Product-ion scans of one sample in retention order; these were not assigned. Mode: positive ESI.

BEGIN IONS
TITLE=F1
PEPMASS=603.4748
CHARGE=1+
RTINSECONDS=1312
81.071 999
69.071 899
67.055 629
83.086 541
57.071 531
93.070 423
55.055 416
109.101 397
54.060 395
97.102 385
201.832 366
168.966 344
95.086 337
107.086 323
END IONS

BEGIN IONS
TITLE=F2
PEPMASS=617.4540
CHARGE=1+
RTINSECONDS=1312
86.097 999
69.071 566
341.324 509
143.062 490
227.203 489
207.006 444
END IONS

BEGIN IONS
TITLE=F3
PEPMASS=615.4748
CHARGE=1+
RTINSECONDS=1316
84.912 999
89.060 932
247.130 822
71.086 498
457.119 428
155.061 400
81.071 397
END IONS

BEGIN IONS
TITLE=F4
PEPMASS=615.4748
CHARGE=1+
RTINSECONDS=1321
247.129 999
84.912 813
89.060 716
335.153 659
67.055 472
370.262 465
57.071 416
152.812 381
END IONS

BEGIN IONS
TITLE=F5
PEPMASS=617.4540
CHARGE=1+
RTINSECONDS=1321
86.097 999
313.275 736
83.086 709
95.086 699
57.071 573
97.102 427
339.289 383
109.102 378
69.071 374
81.070 331
438.221 323
324.737 315
71.087 298
407.351 295
END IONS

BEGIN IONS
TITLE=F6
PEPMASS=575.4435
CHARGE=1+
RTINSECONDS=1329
89.061 999
513.481 878
208.187 793
90.893 768
105.937 745
164.098 665
92.090 663
END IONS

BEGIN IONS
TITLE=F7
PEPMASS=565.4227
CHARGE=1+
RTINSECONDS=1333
282.278 999
310.311 776
57.071 654
95.086 483
71.087 436
81.071 434
109.101 401
69.071 322
83.086 301
314.943 297
166.073 287
END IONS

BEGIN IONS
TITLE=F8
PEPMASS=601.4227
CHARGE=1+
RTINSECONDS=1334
89.060 999
318.082 539
80.099 533
139.087 515
END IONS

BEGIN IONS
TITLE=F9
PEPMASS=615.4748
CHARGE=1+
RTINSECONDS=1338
89.060 999
516.862 435
435.757 403
162.194 396
100.115 378
END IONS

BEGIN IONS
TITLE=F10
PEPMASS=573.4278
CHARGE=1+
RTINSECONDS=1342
393.708 999
189.207 930
104.106 850
203.891 827
208.245 773
END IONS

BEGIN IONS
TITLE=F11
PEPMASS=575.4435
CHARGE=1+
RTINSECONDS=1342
365.031 999
81.070 968
550.657 865
239.867 816
234.084 805
END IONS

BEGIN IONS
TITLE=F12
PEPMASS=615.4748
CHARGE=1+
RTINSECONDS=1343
89.060 999
206.121 470
605.994 443
112.947 413
53.040 352
END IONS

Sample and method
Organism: Homo sapiens
Instrument: Q Exactive Plus
Clinical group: lean, no diabetes
Extract: MTBE/methanol
Material: blood plasma
Study: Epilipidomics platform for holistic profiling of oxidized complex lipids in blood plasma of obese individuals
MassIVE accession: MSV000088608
